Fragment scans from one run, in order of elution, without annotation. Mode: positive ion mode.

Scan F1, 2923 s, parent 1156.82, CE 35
strong (>30%): 1101.0579
medium (5-30%): 750.1008 1112.4943 810.6710 397.2262 997.0483 975.9761 1139.5380 596.5723 940.3702 604.7072
weak (<5%): 752.5797 1121.5123

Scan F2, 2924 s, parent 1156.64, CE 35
strong (>30%): 1138.8000 1056.6084 955.4521 1126.1191 831.7419 797.1130 1010.3475
medium (5-30%): 1099.9087 575.5081 328.6732 1139.5978 1080.4547 1143.1865 1134.9095 993.7327 1011.6812 886.7992 922.8743 714.7739 1059.8889 1112.2897 1131.4581

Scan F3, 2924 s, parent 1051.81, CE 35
strong (>30%): 981.6509 934.3855 1013.9684 839.9067 1036.0549 939.9357 1021.1747
medium (5-30%): 982.4492 1018.2911 989.4547 821.4996 1033.3341 904.2977 898.8009 1034.6343 782.1188 1006.6680 670.2280 729.6094 799.4803 943.3986 905.5686

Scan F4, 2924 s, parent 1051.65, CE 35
strong (>30%): 416.4340 698.5234 1033.9336

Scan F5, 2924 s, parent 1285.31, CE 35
strong (>30%): 1260.8943 1257.9921 1264.8124 1266.6906 1256.8241
medium (5-30%): 1268.2289 1256.0066 1204.5165 1151.6787 1208.3827 1270.5176 1242.8702 1235.1877 1194.1130 1095.1526 1237.3650 1259.3212 1201.0281 1262.0038 1214.7590 1157.8667 1250.7729

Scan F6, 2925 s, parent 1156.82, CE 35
strong (>30%): 1117.4264 1104.7085 1099.9067 979.7308 1111.5077 1138.5620 1112.2046 1139.8651 1009.2181
medium (5-30%): 1132.3904 1133.6151 618.6893 742.6174 905.7610 1035.9392 1072.4323 1118.4663 959.9055 1036.8198 838.6107 690.6653 622.4958

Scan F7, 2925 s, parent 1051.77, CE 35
strong (>30%): 981.7920 1009.2178 722.7438
medium (5-30%): 972.7704 939.1995 1035.7843 969.5208 967.3146 920.6610 953.1595 989.7405 838.0624 940.0157 874.4655 1034.9292 1037.4446 694.6605 473.9350 796.5155

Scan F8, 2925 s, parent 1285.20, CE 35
strong (>30%): 1256.5649 1258.8057 1261.0189 1257.6917 1255.7191
medium (5-30%): 1152.0552 1254.7529 1237.8142 714.3633 1205.3105 1190.6188 1249.4058 1153.6512 1201.7212 1228.3914 1200.6644 1240.3922 1218.5496 875.3064 990.8505 1202.6477 1159.7871

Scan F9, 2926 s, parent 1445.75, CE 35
strong (>30%): 1421.0541 1289.4087 1425.8391 1415.5355 1407.9214 1416.3363 1284.8732 1359.8218 1288.4905 1369.1317 1410.4747
medium (5-30%): 830.9602 1374.5576 1236.4564 1411.5582 1348.7645 1429.3270 1308.9495 1334.0388 1307.9209 1335.9309 1264.4442

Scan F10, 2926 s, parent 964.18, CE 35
strong (>30%): 940.2681 943.5442 938.1866 932.8489 922.2604
medium (5-30%): 918.4462 925.2908 941.2112 888.8880 892.8646 841.3847 673.4789 948.1609 769.2408 944.3275 839.2803 946.8900 698.3333 912.8478 917.7913 731.7197 752.2261

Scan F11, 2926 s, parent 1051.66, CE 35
strong (>30%): 1013.8418 736.7546 372.4123 428.7706 933.6497
medium (5-30%): 555.4160 981.6343 1034.8308 880.9600 1033.8656 1023.4701 849.4958 761.4760 939.0043 1032.7791 943.0183 670.3491 363.0353 953.0754 562.3257 508.5780

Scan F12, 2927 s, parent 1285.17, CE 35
strong (>30%): 1256.0361 1259.1073 1256.8337 1180.2620 1023.5916 1151.5420 1242.7903 1257.9135 1246.0148 1238.3181 1201.5649 1269.6501 1200.4916 1203.6121 1195.2034 1227.1056 1228.1057 1144.8862 1253.9525 1202.6918
medium (5-30%): 1132.1954 1024.5129

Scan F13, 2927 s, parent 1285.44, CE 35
strong (>30%): 1260.4795 1258.0117 1255.9708 1242.7869 1267.3884 1151.7849 1258.7251 1069.6680 1218.6929 1239.1161 1008.9573 989.5753 1203.6351 969.1284
medium (5-30%): 1083.0089 1263.9924 1148.8928 1094.8173 983.2910 1227.1323 898.6510 1096.0728

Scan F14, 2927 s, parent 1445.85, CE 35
strong (>30%): 1416.5765 1421.3550 1362.4817 798.3277 1238.2319 1400.0017 1414.4630 1152.1597
medium (5-30%): 1289.6147 1348.4529 1286.5280 834.5977 838.1218 1424.8868 998.9584 1203.1853 1295.4448 1265.0221 1406.9954 1329.7188 1275.8083 1417.8059

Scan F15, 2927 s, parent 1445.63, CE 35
strong (>30%): 1288.5919 1426.7651 1420.6715 1238.3879 1383.1311
medium (5-30%): 1289.6555 1281.6433 1406.2924 1390.5664 1425.7559 1422.7793 1308.4492 1415.1694 1389.4806 1404.9713 1416.0481 1315.8690 1344.1038 1407.4431 1384.4226 1236.7950 1309.2522

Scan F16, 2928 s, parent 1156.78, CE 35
strong (>30%): 1065.1050 1138.8267 1040.0122 1120.5066 1139.9038 1093.8839 1045.6769 1054.9503 1062.9764 708.3202
medium (5-30%): 715.4579 655.2161 1098.2550 1057.0413 733.6409 719.5476 392.3396 1121.1497 682.3743 941.7030 780.8743 1009.1736

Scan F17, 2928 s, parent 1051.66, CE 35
strong (>30%): 1040.3342 1009.1296 976.0596 953.1821 1032.5326 711.3257 908.5841 881.9369 918.4042 1034.3552 981.4938 848.2245 1000.3767 913.3965
medium (5-30%): 1010.5278 1033.2296 840.7961 965.3402 534.6354 847.3990 858.7657 472.6608

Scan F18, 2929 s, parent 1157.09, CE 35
strong (>30%): 1133.5480 1135.2133 984.7510 717.1445
medium (5-30%): 1121.5420 899.8577 782.3314 776.2374 713.2163 1053.0861 962.5573 669.8550 408.3689 1037.5618 509.3282 1026.9380 1134.2158 526.5319 1094.9807 1043.3828 787.2463

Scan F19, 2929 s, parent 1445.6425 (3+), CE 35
strong (>30%): 1995.8776 1988.8077 1992.8937 1947.8251 1683.6150 1595.5226 1994.5178
medium (5-30%): 1979.8431 1587.2612 1963.5914 1469.5448 1907.8302 1407.6733 1238.5149 1426.9227 1457.2452 1425.4111 1711.5939 1406.7762 1651.0793 1998.1663 1308.2761

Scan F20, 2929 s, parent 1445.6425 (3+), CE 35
strong (>30%): 1999.8468 1962.5616
medium (5-30%): 1955.8556 1924.6498 1964.6129 1980.7550
weak (<5%): 1957.6882 1993.5494 1926.4015 1894.8036 1901.4208 1965.3196 1963.5189 1985.5305 1978.6038 1911.4796 1933.9823 1997.2996 1498.1320 1998.4650

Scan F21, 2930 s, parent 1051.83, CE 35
strong (>30%): 944.8358 981.8364 1037.2181 1023.5164 1008.5613 740.5298 742.6256 1024.6482
medium (5-30%): 882.6798 1035.7637 1003.7649 1009.6531 788.5479 820.0579 847.9445 347.9890 801.9551 757.7261 817.6033 920.3721 437.4693 839.2953

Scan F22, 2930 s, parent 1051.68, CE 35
strong (>30%): 985.5520 863.1497 938.9751 1034.8679 841.2603 840.1364 980.0756 721.1398 1018.7396 944.7157 1033.3623 756.5746
medium (5-30%): 734.2130 981.6271 850.4165 1009.0209 861.1455 846.2980 884.5419 1034.1136 624.1010 1032.3822

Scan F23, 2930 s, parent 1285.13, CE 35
strong (>30%): 1257.6744 1256.5649 1255.6818 1254.8329 1232.7471 1226.9358 1223.1344 1237.0052 1265.2837 1151.4136 1203.4720 1263.5530
medium (5-30%): 1102.8691 1200.5496 1215.7917 1272.9570 1261.2402 1201.7402 1152.3698 943.1539 1245.7212 1020.3527

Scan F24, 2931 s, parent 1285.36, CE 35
strong (>30%): 1266.5159 1218.2705 1257.0282 1096.3507 1267.6884 1247.2139 1148.7744 1158.1840 1258.3359 1200.7690
medium (5-30%): 1248.6067 1219.3511 1235.6438 1264.9441 1081.1144 1151.7122 560.0045 1250.6740 629.1909 937.1425 1238.6626 513.5630

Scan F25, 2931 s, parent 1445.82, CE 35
strong (>30%): 1261.0076 1308.0833 1410.4022 1389.1953 1239.1981 1387.5952 1409.5270 941.9797 1427.3223 1235.4139 1393.9485 1333.3872 898.7137 1415.9064 1284.4951
medium (5-30%): 978.7002 1205.1595 1287.4761 1322.0502 1418.1188 1339.6827 991.6322

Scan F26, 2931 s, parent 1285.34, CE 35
strong (>30%): 1257.8097 1256.1594 1237.6459 1235.4841 1265.5767 1201.8088
medium (5-30%): 1227.1930 898.6404 1268.8193 1094.5469 1202.6011 1251.3123 881.9630 1072.4670 1253.0873 952.6033 1179.2334 803.5203 1231.7158 1270.6062 1158.4807 672.6477

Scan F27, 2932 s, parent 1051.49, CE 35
strong (>30%): 1007.2407 1032.5979 691.3578 672.0226 838.2874 1033.2988 737.8070 440.0972 718.9536 559.9982 963.0013
medium (5-30%): 1022.8043 1036.3347 795.8286 785.7549 974.9457 612.8184 981.7727 934.9547 922.0298 968.7767 738.6643

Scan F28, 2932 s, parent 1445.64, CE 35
strong (>30%): 1418.2092 1402.9417 1238.8019 1314.0391 1384.1482 1221.0995 1415.5366 1408.3193 1256.7607 1302.1652 1139.3271 1426.3666 1417.0564 1093.7302 542.5269 1427.3463 1282.9469 1315.8848 1234.3923 1369.3978 1162.7102 1153.6589

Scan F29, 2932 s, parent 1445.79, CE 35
strong (>30%): 1329.4442 1406.2346 1364.9073 805.9089 1288.9719 1347.1584 1417.3834 1343.5078 1039.2145 1283.8346 1407.5743 1207.5332 1309.9135 1168.4185 937.8499 1177.1814 715.5132
medium (5-30%): 1428.0393 747.7244 644.5605 1428.8353 1368.8784

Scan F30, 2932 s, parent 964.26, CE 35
strong (>30%): 940.3629 892.1003 950.4451 946.2337 947.0769 909.2865 932.5656 914.2842 697.3858 915.5917 888.1384 944.3078 927.6083 785.8155 936.7641 825.5598 949.2420
medium (5-30%): 889.6136 859.2896 939.1396 952.4680 941.2104

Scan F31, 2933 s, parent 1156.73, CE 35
strong (>30%): 957.1785 1112.1804 1138.8279 909.5980 978.8428 1139.8982 1047.9928 1109.0380 1123.0513 878.5537 923.7458 790.9659
medium (5-30%): 890.8715 1105.1871 810.4161 514.1862 1122.0110 407.2647 891.6392 640.4554 1057.1099 886.5610

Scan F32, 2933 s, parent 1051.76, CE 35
strong (>30%): 981.6898 1021.1082 952.6965 1035.2371 990.3694 1034.4419 886.6768 1012.5806 738.5350
medium (5-30%): 840.6694 540.3799 567.4895 869.2660 773.5453 1023.7544 954.7130 823.7982 449.4368 879.7418 1007.3881 882.9037 801.2041

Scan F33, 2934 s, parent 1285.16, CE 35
strong (>30%): 1265.8649 1259.1639 1234.6675 1261.2537 1135.9834 1201.3625
medium (5-30%): 1207.2625 1167.6644 1071.0269 971.6389 1183.9402 626.5504 1144.3628 1119.0349 988.4169 1161.8864 1137.6295 999.6570 944.3086 1232.3916 1267.7515 1202.7405

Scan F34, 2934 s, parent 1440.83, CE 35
strong (>30%): 1412.7081 486.4177 1288.6555 1084.7631 1424.0455 1066.5054
medium (5-30%): 1261.8892 892.2021 786.5077

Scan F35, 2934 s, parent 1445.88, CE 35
strong (>30%): 1419.8741 648.5728 1367.9720 1211.6162 1227.4072 1417.9952 1309.9749
medium (5-30%): 715.6429 1417.2775 772.0701 1152.7732 912.7372 784.6262 1244.2802

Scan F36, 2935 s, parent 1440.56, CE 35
strong (>30%): 1413.4447 1323.2579 944.7544 1324.7965 1069.4836 1368.1151 886.5289
medium (5-30%): 891.5450 1005.8358 1421.9857 1423.0087 1405.8804 901.5930 954.7496 1340.8652 1213.6854 1297.2179

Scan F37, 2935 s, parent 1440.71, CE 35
strong (>30%): 1275.3430 1412.6986 1423.0375 1367.8906 1129.7885 1403.7372 965.0618 881.1528 961.7526 1324.5503 1213.5820 1194.7687 1421.8806 1340.8334 1278.0654 1397.2324
medium (5-30%): 526.4228 1172.6494 1227.8638 739.3657 1352.1490 1320.8762

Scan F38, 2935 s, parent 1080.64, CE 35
strong (>30%): 1052.6987 1062.5353 833.4712 1043.3442 499.9276 1065.1187

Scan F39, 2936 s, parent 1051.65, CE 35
strong (>30%): 978.6262 1022.6981 963.6953 459.7858 401.2499 944.2039 504.5447 795.2809 595.1766 991.6749
medium (5-30%): 1014.4001 1023.3701 896.1610 904.2579 334.3907 809.6978 538.5176 1009.0261 772.6993 555.2180 1032.9105

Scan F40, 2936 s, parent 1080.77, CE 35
strong (>30%): 1050.3386 1051.5371 1006.6827
medium (5-30%): 833.8159 1046.9104 1054.5579 1061.4438

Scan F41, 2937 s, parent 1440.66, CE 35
strong (>30%): 1421.4556 1367.7404 1306.2152 1212.6815 1422.4133 1340.6550 1163.0511 870.3234 1394.5312 1150.0157 643.2588 1362.7209 903.3010 1213.9989 1368.4468 1337.6912
medium (5-30%): 1297.8003 1398.1366 918.2283 1404.6307 1294.6887 1234.2313

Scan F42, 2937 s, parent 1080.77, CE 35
strong (>30%): 966.6250 743.0255

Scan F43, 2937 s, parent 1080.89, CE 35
strong (>30%): 962.9695 1053.7749 1063.7280 1052.8008 1010.6891 973.5679 848.3530 939.7058 873.1115

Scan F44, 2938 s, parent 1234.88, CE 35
strong (>30%): 1199.2795 904.1713 1203.8499 1178.6688 657.8245 1216.4819 714.7580 1090.7689 1120.0710 1217.5554 1022.4745 1077.6675 891.3086 870.2129 410.4324 702.5195
medium (5-30%): 902.6532 1198.3840 463.4536 557.0837 803.4788 1105.5605

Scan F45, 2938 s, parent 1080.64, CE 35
strong (>30%): 1062.5161 1046.1877 953.7452 808.0240 963.5803 925.2906 976.0508

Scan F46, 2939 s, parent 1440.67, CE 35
strong (>30%): 1421.9854 1239.2927 533.6119 1422.9371 1213.6589 1379.7676 1368.3527 1207.0837 740.7523
medium (5-30%): 1204.7216 938.6486 1324.9838 1309.3625 1214.8765 1359.7966 1412.8552 770.0344 1342.7261 1267.1917 1423.9073 1355.9623 1201.9414

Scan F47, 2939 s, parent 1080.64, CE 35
strong (>30%): 890.1001 823.3503 1017.2664 840.5869 808.4949 1046.5381 1062.6392 900.9679 1022.1632

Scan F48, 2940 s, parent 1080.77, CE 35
strong (>30%): 965.8596 1064.8171 1046.9199 1030.3669 871.3972 668.2180 921.0939

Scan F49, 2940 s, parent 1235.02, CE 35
strong (>30%): 857.2515 934.6550 1207.0237 1122.4017 694.3154 628.3136 1007.1963
medium (5-30%): 1053.6052 579.4774 922.5853 555.6672 1217.5450

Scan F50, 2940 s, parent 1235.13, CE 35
strong (>30%): 1206.4249 1123.9880 1216.9320 1221.1155 723.0776 1087.1382 777.7658 1164.8076 1207.0312 1036.5837 1052.5034 690.3483 1200.4858 850.3813
medium (5-30%): 860.3627 1205.5347 1025.4619 1136.6111 804.3303 1204.6183 982.5127 1019.4655

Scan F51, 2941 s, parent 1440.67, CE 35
strong (>30%): 1403.8840 1422.8959 1412.8983 1343.2356 1421.9458 1413.5374 964.7261 1244.9603 1215.0663 1098.7340 951.5997 1136.8175 459.3043 1341.0428 1368.7622 1297.0754
medium (5-30%): 824.3486 840.6014 1405.8358 772.6735 1403.1128 531.3367

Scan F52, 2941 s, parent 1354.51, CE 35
strong (>30%): 846.3306 885.1307 556.3781 1168.1606 1189.3843
medium (5-30%): 524.9879

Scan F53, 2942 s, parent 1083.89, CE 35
strong (>30%): 1048.7175 716.6653 1066.1499 1010.8018 1031.4803 833.6074 682.2747 502.4358 1055.6306 1057.0391 980.5979 394.3870
medium (5-30%): 548.1077 1032.3193 907.2656 807.4066

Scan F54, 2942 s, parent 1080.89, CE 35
strong (>30%): 965.8839 555.7009 1005.3241 1060.3445

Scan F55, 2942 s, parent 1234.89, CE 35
strong (>30%): 1206.6204 1069.5513 1217.0917 1158.1766 738.6029 1161.4761 1160.6511 1071.4103 1144.8733 935.0850 992.9293 1204.6934 1027.7172 802.6380 707.3621
medium (5-30%): 865.7633 979.7518 977.7861 941.9611 488.4123 571.4329 1207.3071

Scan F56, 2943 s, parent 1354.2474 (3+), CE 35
strong (>30%): 1990.2858 1971.4215 1979.4426 1997.7599 1968.2977 1987.7097 1993.8622 1948.6720 1999.2880 1924.6429 1956.8385
medium (5-30%): 1133.6681 1898.6067 1874.1749 1964.2479 1986.0906 1128.7843 1862.7410 1102.4099 1977.9836 1996.2648 1832.1998

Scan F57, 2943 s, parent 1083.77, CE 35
strong (>30%): 909.1510 1065.7021 984.6906 1009.2750 1016.4113 689.6472
medium (5-30%): 555.2420 731.7234 1011.3409 715.3962 722.2561 909.7850 886.6191 1038.5234 978.1147 600.6283 1013.8909 804.3242 962.4692 464.3719 1055.9600

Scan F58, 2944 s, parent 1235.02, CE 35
strong (>30%): 1216.1687 995.9254 1144.1125 810.1642 1217.9420
medium (5-30%): 1202.7496 1064.4001 1186.6331 631.3773 745.7355 1097.5776 757.5380 921.2190 909.6628 871.7668 1218.8450 1080.7938 1190.6420 670.3027 978.2723 474.1599
weak (<5%): 1170.4609

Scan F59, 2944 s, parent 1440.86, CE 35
strong (>30%): 790.8225 1424.0879 596.9114 1341.8523 1047.7386 1412.7706
medium (5-30%): 1338.3390

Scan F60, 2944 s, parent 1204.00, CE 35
strong (>30%): 1042.6942 818.4378 1186.0662 1186.8965 617.5558 564.2773 959.8232 678.4965 760.3927 906.9727 1004.5004 747.1777
medium (5-30%): 1175.6516 893.7343 731.4418 597.9814 781.6298 877.8375 677.6937 556.9348 808.2155 992.8320

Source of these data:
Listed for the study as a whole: food metagenome, blank sample
Instrument: LTQ-FT (Thermo Fisher Scientific)
Run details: food: Liquid milk; organism: food metagenome
Study: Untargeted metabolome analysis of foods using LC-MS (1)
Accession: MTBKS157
